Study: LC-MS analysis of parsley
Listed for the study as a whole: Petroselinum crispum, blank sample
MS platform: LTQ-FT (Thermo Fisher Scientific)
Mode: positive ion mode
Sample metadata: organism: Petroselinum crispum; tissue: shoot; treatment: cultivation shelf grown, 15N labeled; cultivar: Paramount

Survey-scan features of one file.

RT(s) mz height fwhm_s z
837 561.1945 1.2e5 19 -
837 519.2113 1.2e5 16 -
837 673.2250 1.2e5 22 -
837 750.2045 1.2e5 19 -
837 560.3232 1.0e5 16 -
837 839.1681 9.4e4 18 -
837 677.0215 9.3e4 25 -
837 516.9742 9.1e4 19 -
837 518.8372 7.5e4 28 -
837 518.4646 7.3e4 19 -
837 613.6900 5.8e4 25 -
840 789.8799 8.2e4 25 -
840 1124.1208 8.0e4 28 -
840 612.6487 7.4e4 25 -
840 239.1122 6.2e4 11 -
840 343.1356 6.2e4 15 -
840 563.8324 4.9e4 25 -
843 307.0786 1.3e5 11 -
843 489.2299 1.2e5 14 -
843 247.0215 6.8e4 11 -
843 461.1982 6.4e4 11 -
843 277.0684 5.7e4 11 -
848 515.1075 7.4e4 14 -
851 323.1096 1.7e5 18 -
851 335.1094 6.6e4 18 -
854 187.0234 1.2e5 19 -
854 575.1798 9.9e4 16 -
854 592.2096 6.2e4 17 -
854 685.1617 3.3e4 55 -
858 222.0605 1.0e5 23 -
858 347.0815 7.9e4 27 -
858 601.0686 6.8e4 23 -
858 805.0939 4.4e4 14 -
858 927.2215 4.3e4 21 -
858 228.0497 3.4e4 17 -
862 564.1758 8.6e4 20 1
862 649.2193 4.7e4 28 -
862 449.0797 3.3e4 21 -
869 263.0159 7.4e4 21 -
869 531.0645 4.7e4 21 -
869 245.0550 3.3e4 17 -
872 397.0415 8.0e4 17 -
872 451.0509 4.6e4 39 -
872 687.1701 2.9e4 43 -
876 723.1945 1.0e5 32 1
876 605.1355 9.7e4 20 -
876 455.1515 7.7e4 17 -
876 751.2238 5.7e4 36 -
876 702.2652 2.9e4 20 -
876 559.1057 2.5e4 17 -
879 444.1562 1.3e5 17 -
879 548.2036 1.3e5 17 2
879 340.1086 6.9e4 17 -
879 579.2479 5.0e4 94 -
879 725.1435 4.4e4 33 -
879 543.1374 2.2e4 33 -
883 915.2124 4.0e4 13 -
883 243.1485 2.6e4 47 -
883 588.0586 2.5e4 25 -
883 365.1060 2.1e4 36 -
885 573.1055 2.1e5 57 1
885 601.1372 1.1e5 60 1
885 599.1449 5.0e4 44 -
889 307.0785 8.8e4 69 -
889 701.1515 7.8e4 40 -
889 765.1374 5.0e4 41 -
893 409.0186 1.4e5 41 -
893 615.1251 6.1e4 41 1
893 615.0408 4.6e4 41 -
893 440.0890 2.6e4 62 -
893 453.0525 2.5e4 44 -
898 438.9797 1.7e5 34 1
898 524.1034 1.4e5 22 2
898 437.9719 1.2e5 37 -
898 646.0660 9.9e4 44 -
898 402.0872 7.6e4 22 -
898 401.1285 7.3e4 26 -
898 612.1286 6.5e4 30 -
898 732.6983 5.5e4 22 -
898 724.1523 4.5e4 22 -
898 560.3231 4.1e4 106 -
898 609.2223 3.8e4 37 -
898 316.0541 3.8e4 37 -
898 419.2015 3.2e4 77 -
898 261.0368 2.3e4 47 -
898 631.1059 2.2e4 23 -
898 412.1124 2.1e4 37 -
900 620.1576 8.5e4 34 2
900 355.0865 6.6e4 23 -
900 809.1464 3.7e4 17 -
900 1120.6077 3.4e4 18 -
900 673.2257 3.0e4 36 -
900 601.0482 2.7e4 26 -
903 516.1203 6.9e4 26 -
903 193.0340 6.4e4 34 -
903 964.8234 5.3e4 56 -
903 412.0680 4.1e4 30 -
903 967.4148 4.1e4 37 -
903 253.1281 3.8e4 65 -
903 1124.1241 3.3e4 30 -
903 368.6043 2.6e4 36 -
903 215.0158 2.5e4 40 -
906 418.1550 1.3e5 41 1
906 732.1936 7.9e4 34 -
906 428.0877 6.4e4 30 -
906 628.1495 5.7e4 22 -
906 637.1241 3.7e4 53 -
906 211.0620 3.3e4 26 -
906 590.0684 3.1e4 23 -
906 410.0233 2.6e4 32 -
908 617.1124 1.8e5 51 1
908 420.1012 4.5e4 41 -
908 612.6404 4.5e4 59 -
908 580.2066 4.1e4 26 -
908 372.1578 4.1e4 78 -
908 531.1383 3.5e4 41 2
908 807.0687 3.4e4 26 -
908 515.1729 2.5e4 46 -
908 193.0704 2.3e4 76 -
908 575.1052 2.0e4 53 -
908 704.2326 2.0e4 45 -
912 843.0959 4.7e4 63 -
912 516.9728 4.1e4 63 -
912 645.0786 3.8e4 30 -
912 614.7404 3.8e4 86 -
912 429.0332 2.4e4 40 -
912 575.0939 2.0e4 24 -
915 439.0842 1.5e5 62 -
915 552.1746 5.0e4 53 -
915 204.0863 3.7e4 87 -
919 360.1494 2.0e5 105 -
919 325.1124 1.1e5 88 -
919 589.0684 1.0e5 62 -
919 388.1807 5.6e4 111 -
919 825.2081 3.7e4 30 -
919 959.6833 3.6e4 80 -
919 324.0885 2.8e4 40 -
919 631.1926 2.6e4 57 -
919 145.0493 2.5e4 245 -
919 503.1343 2.4e4 24 -
919 631.1169 2.3e4 33 -
923 436.1217 9.8e4 59 2
923 425.0886 3.7e4 44 -
923 483.1121 3.6e4 33 -
927 662.1340 6.4e4 42 -
927 633.1805 6.0e4 35 -
927 428.1361 4.2e4 21 -
927 163.0599 3.6e4 82 -
927 607.1848 3.0e4 15 -
927 518.8368 2.2e4 30 -
927 915.2131 2.0e4 22 -
930 549.7060 4.2e4 41 2
930 525.1882 2.9e4 37 -
930 361.1528 2.9e4 108 -
933 418.1996 1.0e5 84 -
933 291.0837 7.4e4 125 -
933 445.1572 6.7e4 44 -
933 332.1220 5.0e4 47 -
933 723.1914 4.8e4 77 -
933 636.2340 2.9e4 15 -
933 748.6409 2.5e4 63 -
936 226.1282 1.5e5 85 1
936 533.7240 3.2e4 40 -
936 443.1575 3.1e4 30 2
936 675.7510 2.7e4 44 -
936 638.2395 2.7e4 26 -
936 702.2631 2.7e4 61 -
936 428.6803 2.4e4 40 -
938 340.1085 1.9e5 51 2
938 436.1691 7.8e4 47 2
938 441.1546 7.8e4 40 -
938 471.1149 3.6e4 43 -
938 637.2690 2.9e4 40 2
938 434.2214 2.3e4 52 -
941 470.1075 4.0e4 40 -
941 615.2145 3.3e4 43 -
941 519.2118 3.2e4 71 -
941 649.2528 3.1e4 34 -
941 551.6988 2.7e4 16 -
941 231.0837 2.7e4 56 -
945 455.1518 1.6e5 56 1
945 533.2230 7.3e4 37 -
945 575.1759 5.7e4 48 -
945 428.1812 4.5e4 42 -
945 547.7004 4.2e4 43 -
945 439.1769 4.0e4 56 -
945 547.2071 3.9e4 40 -
945 324.1334 2.8e4 40 -
945 423.2038 2.3e4 56 -
950 511.1658 9.0e4 49 1
950 367.0812 4.0e4 55 -
950 503.1771 2.6e4 45 -
950 783.2740 2.4e4 41 -
950 425.3088 2.0e4 24 -
950 496.1869 2.0e4 42 -
954 614.3365 4.6e4 25 -
954 606.1387 4.5e4 50 -
957 604.1282 5.7e4 49 -
961 511.6675 4.2e4 46 2
964 407.1187 5.8e4 59 2
964 289.0681 2.2e4 91 -
964 460.7559 2.0e4 43 -
966 605.1359 1.7e5 62 -
966 518.4643 2.0e4 50 -
970 254.1596 2.7e4 76 -
970 607.1364 2.0e4 44 -
975 397.0418 1.1e5 95 1
975 501.1022 8.3e4 69 -
982 739.1570 9.7e4 59 1
982 709.1955 2.7e4 38 -
982 677.0252 2.0e4 39 -
985 531.0625 9.0e4 64 -
985 530.0551 4.6e4 65 -
985 327.1775 2.5e4 59 -
985 962.2433 2.1e4 33 -
996 293.0077 4.2e4 53 -
996 321.9609 2.9e4 53 -
1000 322.9691 4.2e4 44 -
1005 363.9948 2.3e4 36 -
1019 517.7170 2.9e4 192 -
1019 562.9528 2.8e4 55 -
1028 964.8256 2.6e4 59 -
1033 673.2195 2.0e4 110 -
1040 631.2232 2.0e4 59 -
1047 614.3500 3.6e4 31 -
1047 750.2015 2.3e4 75 -
1074 721.2163 3.9e4 64 -
1083 571.1278 3.8e4 87 1
1083 962.2440 2.1e4 14 -
1083 614.7386 2.1e4 22 -
1086 183.0780 3.4e4 65 -
1086 843.0956 3.1e4 174 -
1090 391.1721 4.0e4 63 -
1090 385.1328 2.2e4 63 -
1090 525.1895 2.1e4 71 -
1090 549.2376 2.0e4 52 -
1097 177.0391 3.2e4 96 -
1099 699.3089 3.0e4 82 -
1103 720.2386 7.9e4 134 -
1110 700.2842 3.2e4 172 -
1110 1059.3713 3.1e4 92 1
1113 698.3056 9.4e4 88 -
1117 295.1018 3.8e4 130 -
1129 721.2237 4.3e4 115 -
1131 703.2616 3.5e4 119 -
1143 471.2190 1.4e5 62 1
1180 543.1329 2.1e4 17 -
1182 522.2009 2.2e4 14 -
1204 677.2249 2.9e4 15 -
1207 337.0891 3.1e4 18 -
1212 183.0861 2.9e4 142 -
1215 645.1611 3.5e4 10 -
1218 517.7175 6.4e4 22 -
1218 614.7403 4.6e4 37 -
1218 1122.3673 4.1e4 28 -
1218 1127.6280 4.0e4 22 -
1218 1125.8667 3.9e4 28 -
1218 748.6389 3.5e4 53 -
1218 967.4137 3.3e4 36 -
1218 747.0935 3.1e4 39 -
1218 518.8385 2.7e4 33 -
1218 518.4659 2.6e4 30 -
1222 193.0340 1.2e5 12 -
1222 438.9790 1.1e5 12 -
1222 437.9718 1.1e5 12 -
1222 325.1255 1.0e5 12 -
1222 230.9900 8.9e4 15 -
1222 409.0187 7.9e4 12 -
1222 647.0742 7.8e4 15 -
1222 210.0605 7.5e4 12 -
1222 614.3520 5.4e4 22 -
1222 962.2515 3.2e4 47 -
1227 550.1973 8.4e4 17 1
1227 778.1066 6.5e4 14 -
1227 646.0653 4.1e4 14 -
1227 617.1111 3.5e4 14 -
1227 587.0884 3.1e4 23 -
1227 335.0732 2.3e4 25 -
1227 1127.6431 2.1e4 30 -
1231 571.1259 1.2e5 23 -
1231 455.0473 4.1e4 17 -
1234 341.1928 4.0e4 27 -
1234 583.1252 3.7e4 23 -
1234 454.0393 2.1e4 27 -
1237 473.2353 1.5e5 47 1
1237 911.2635 2.8e4 26 -
1240 371.2036 4.5e4 19 -
1240 447.2061 4.3e4 19 -
1240 794.1733 2.5e4 51 -
1242 617.2032 5.6e4 16 -
1242 277.0680 5.1e4 19 -
1242 256.1389 4.6e4 27 -
1242 239.1123 3.8e4 19 -
1242 596.2738 3.6e4 15 -
1242 381.0871 2.2e4 19 -
1253 703.2616 3.9e4 48 -
1257 310.0739 2.0e5 20 2
1257 619.1413 1.0e5 18 -
1257 650.2109 4.0e4 16 2
1257 618.1454 2.3e4 16 -
1261 480.1424 7.8e4 18 2
1261 309.5755 4.5e4 20 -
1261 585.1915 3.1e4 20 -
1268 1059.3770 2.8e4 37 -
1269 721.2342 3.4e4 42 -
1273 259.0809 2.5e4 136 -
1277 510.1764 1.2e5 43 -
1277 363.1256 6.0e4 148 -
1277 502.1901 3.7e4 12 -
1277 587.1947 3.1e4 23 -
1279 402.1596 1.2e5 21 -
1279 742.2960 8.4e4 21 -
1279 423.0894 6.7e4 18 -
1279 339.0917 5.1e4 18 -
1279 593.2285 5.0e4 18 -
1279 763.2241 4.9e4 18 -
1279 700.2870 3.5e4 17 -
1279 518.4620 2.6e4 35 -
1282 441.1541 1.7e5 40 -
1282 332.1224 6.1e4 36 -
1282 339.1414 4.3e4 14 -
1282 561.1982 4.1e4 18 -
1282 662.1328 3.8e4 36 -
1282 717.7716 2.8e4 27 -
1282 324.1330 2.4e4 26 -
1282 338.1445 2.0e4 14 -
1285 443.6522 1.3e5 32 -
1285 808.0259 8.6e4 23 3
1285 651.7469 7.1e4 26 2
1285 843.0964 5.4e4 40 -
1285 532.2255 5.3e4 32 2
1285 625.2894 4.7e4 20 -
1285 747.0892 3.2e4 54 -
1285 650.2559 2.7e4 32 -
1287 436.1692 1.5e5 32 2
1287 637.2693 1.4e5 32 2
1287 678.2019 1.3e5 36 1
1287 644.2646 1.1e5 26 2
1287 833.3827 8.4e4 23 2
1287 204.0863 8.0e4 29 -
1287 547.2050 7.6e4 29 -
1287 741.3149 7.3e4 26 2
1287 295.1019 6.7e4 167 -
1287 434.2230 5.7e4 32 -
1287 341.1432 3.9e4 45 -
1287 677.0203 3.4e4 36 -
1287 673.2192 3.2e4 51 -
1287 748.6402 3.1e4 40 -
1287 610.5655 3.0e4 30 -
1287 272.1102 2.9e4 26 -
1291 340.1086 2.1e5 36 2
1291 455.1523 1.3e5 32 -
1291 439.1780 1.3e5 32 1
1291 738.6616 9.0e4 23 3
1291 964.8304 5.9e4 50 -
1291 739.3210 5.2e4 29 -
1291 517.7181 5.0e4 31 -
1291 756.2951 4.2e4 23 -
1291 341.1090 4.0e4 29 -
1291 406.1296 3.9e4 52 -
1291 291.1044 3.8e4 26 -
1291 959.6857 3.8e4 21 -
1291 718.2722 3.4e4 24 -
1291 612.6449 3.4e4 36 -
1291 511.1784 2.8e4 43 -
1291 563.8315 2.6e4 17 -
1291 269.1229 2.6e4 15 -
1294 649.2500 1.0e5 32 -
1294 286.1491 7.6e4 23 -
1294 231.0836 7.2e4 32 -
1294 254.1593 5.3e4 32 -
1294 562.9512 4.8e4 46 -
1294 443.1575 4.7e4 29 -
1294 560.3219 4.4e4 43 -
1294 145.0493 3.7e4 36 -
1294 516.9736 3.6e4 46 -
1294 562.0719 3.4e4 35 -
1294 428.1803 3.2e4 32 -
1294 846.0785 2.8e4 20 -
1294 368.6123 2.8e4 20 -
1294 249.0551 2.6e4 33 -
1294 518.8388 2.3e4 28 -
1297 614.7334 9.3e4 27 -
1297 163.0599 5.8e4 29 -
1297 210.1050 5.0e4 32 -
1297 442.1573 4.8e4 32 -
1297 461.1603 3.9e4 26 -
1297 599.2445 3.5e4 22 -
1297 566.2665 2.9e4 41 -
1297 587.1870 2.4e4 15 -
1297 446.1484 2.4e4 24 -
1297 604.7248 2.1e4 18 -
1297 546.7001 2.0e4 18 -
1300 510.6782 4.8e4 22 -
1300 606.2363 4.4e4 40 -
1300 573.1945 3.1e4 54 -
1300 388.1819 2.5e4 19 -
1302 614.2227 1.2e5 40 1
1302 602.1497 5.6e4 54 -
1302 604.1265 3.9e4 52 -
